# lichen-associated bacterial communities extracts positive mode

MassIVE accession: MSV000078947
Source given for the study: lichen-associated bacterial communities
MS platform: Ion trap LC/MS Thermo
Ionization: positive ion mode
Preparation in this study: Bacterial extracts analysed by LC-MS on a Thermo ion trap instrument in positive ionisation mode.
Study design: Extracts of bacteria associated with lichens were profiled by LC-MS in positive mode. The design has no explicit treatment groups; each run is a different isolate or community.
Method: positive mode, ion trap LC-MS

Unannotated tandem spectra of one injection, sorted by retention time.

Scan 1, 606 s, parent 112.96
Mass, int
55.84, 45
68.82, 95
82.82, 17
83.94, 92
84.76, 62
94.46, 33
95.89, 64
101.06, 88
108.52, 100

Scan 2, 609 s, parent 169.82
Mass, int
69.93, 76
91.94, 100
129.08, 17
141.05, 65
141.95, 18
146.76, 26
150.99, 33
152.19, 34
153.21, 20
169.55, 65

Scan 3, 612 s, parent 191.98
Mass, int
57.88, 11
70.99, 10
132.91, 100
145.90, 8
149.14, 6
158.66, 9
166.55, 5
167.41, 10
173.03, 12
174.03, 7

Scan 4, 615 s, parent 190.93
Mass, int
70.97, 72
136.54, 26
148.82, 44
158.84, 31
160.78, 100
163.02, 34
166.84, 79
168.00, 62
173.13, 30
191.05, 26

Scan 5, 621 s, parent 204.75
Mass, int
119.97, 45
129.92, 33
144.00, 34
149.03, 70
157.32, 60
163.06, 77
177.00, 95
187.00, 34
194.80, 41
196.99, 100

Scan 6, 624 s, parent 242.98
Mass, int
183.16, 46
196.11, 27
196.98, 53
213.62, 23
215.06, 100
223.97, 24
225.04, 64
227.98, 26
228.83, 36
243.01, 33

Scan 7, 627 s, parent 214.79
Mass, int
140.96, 17
157.14, 8
157.85, 100
158.80, 9
169.05, 18
187.07, 5
197.00, 29

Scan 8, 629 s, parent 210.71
Mass, int
69.99, 13
85.95, 16
112.72, 11
140.86, 43
165.06, 9
168.14, 16
168.87, 100
183.07, 36
192.88, 21
194.07, 14

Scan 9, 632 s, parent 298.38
Mass, int
157.00, 74
190.09, 100
244.19, 55
251.73, 87
265.03, 87
269.57, 41
272.20, 51
274.79, 43
285.77, 35
298.73, 57

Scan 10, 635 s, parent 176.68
Mass, int
80.99, 8
93.86, 9
131.26, 11
132.85, 6
135.01, 35
148.13, 9
149.11, 31
158.93, 100
164.11, 5
176.74, 77

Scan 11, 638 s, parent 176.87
Mass, int
106.83, 4
130.02, 8
134.93, 12
147.82, 7
148.94, 5
158.29, 8
158.96, 100
170.48, 5
176.82, 51

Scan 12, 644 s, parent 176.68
Mass, int
117.52, 6
132.94, 6
135.05, 8
148.13, 5
158.18, 19
158.96, 100
176.88, 63

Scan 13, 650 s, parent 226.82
Mass, int
85.93, 12
96.95, 6
99.99, 10
117.00, 6
169.21, 6
180.88, 7
195.01, 7
198.92, 18
209.03, 100
220.76, 8

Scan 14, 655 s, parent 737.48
Mass, int
421.71, 18
467.45, 32
565.16, 20
618.64, 13
641.46, 17
669.94, 20
708.35, 28
718.71, 57
720.58, 15
737.79, 100

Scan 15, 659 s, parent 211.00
Mass, int
70.06, 17
85.81, 19
127.15, 12
128.90, 10
133.06, 11
155.01, 17
175.03, 11
183.00, 100
192.97, 93
193.86, 27

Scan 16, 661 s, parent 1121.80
Mass, int
430.24, 6
666.97, 7
674.81, 9
766.05, 14
777.97, 10
878.10, 12
890.03, 26
990.00, 100

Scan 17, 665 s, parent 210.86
Mass, int
70.05, 60
85.26, 16
86.04, 34
127.14, 17
155.09, 18
167.12, 13
174.91, 15
182.96, 88
193.00, 100
194.09, 20

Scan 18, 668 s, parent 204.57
Mass, int
94.13, 20
105.57, 25
133.97, 29
162.96, 40
175.91, 19
176.89, 100
180.13, 19
185.69, 52
186.82, 67
189.28, 19

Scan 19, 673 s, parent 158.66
Mass, int
88.77, 42
106.85, 27
114.87, 19
124.67, 100
128.80, 75
130.99, 23
131.91, 9
141.00, 20
146.72, 28
147.66, 9

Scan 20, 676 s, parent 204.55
Mass, int
105.98, 44
162.92, 13
172.82, 19
176.02, 40
176.94, 61
181.96, 19
185.63, 22
187.03, 18
189.17, 100
189.97, 29

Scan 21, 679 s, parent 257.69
Mass, int
111.08, 24
179.11, 25
221.52, 21
228.72, 39
230.19, 44
237.33, 29
238.40, 35
239.09, 100
240.86, 40
252.11, 26

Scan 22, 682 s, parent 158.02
Mass, int
88.73, 8
96.86, 19
106.77, 47
114.83, 10
124.64, 100
128.85, 20
129.85, 10
140.88, 22
146.72, 14
147.68, 28

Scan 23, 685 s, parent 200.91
Mass, int
110.93, 22
128.79, 100
146.71, 15
182.91, 30

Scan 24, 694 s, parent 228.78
Mass, int
71.25, 6
107.02, 4
128.07, 4
128.83, 45
140.83, 12
146.84, 49
182.83, 7
192.90, 14
210.04, 9
210.91, 100

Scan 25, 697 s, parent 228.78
Mass, int
128.86, 30
140.87, 12
146.76, 55
183.06, 21
186.85, 12
192.97, 23
204.30, 13
210.03, 11
210.90, 100
228.39, 11

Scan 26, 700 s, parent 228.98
Mass, int
128.85, 42
140.83, 11
145.59, 4
146.76, 46
182.96, 8
192.99, 16
210.14, 10
210.94, 100
228.71, 9

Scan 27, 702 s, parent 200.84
Mass, int
110.84, 20
127.24, 5
128.81, 100
146.72, 21
153.07, 7
172.70, 6
176.59, 5
182.92, 37

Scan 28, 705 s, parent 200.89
Mass, int
100.83, 4
110.77, 10
127.99, 8
128.82, 100
146.79, 23
182.88, 41

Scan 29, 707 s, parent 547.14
Mass, int
278.08, 100
378.03, 85
489.52, 21
510.38, 29
511.77, 25
520.22, 34
525.10, 38
528.29, 35
529.08, 21
530.54, 31

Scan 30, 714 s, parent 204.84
Mass, int
144.95, 28
146.71, 44
148.85, 71
170.05, 31
175.46, 73
176.34, 60
177.07, 100
185.67, 74
186.83, 32
189.10, 95
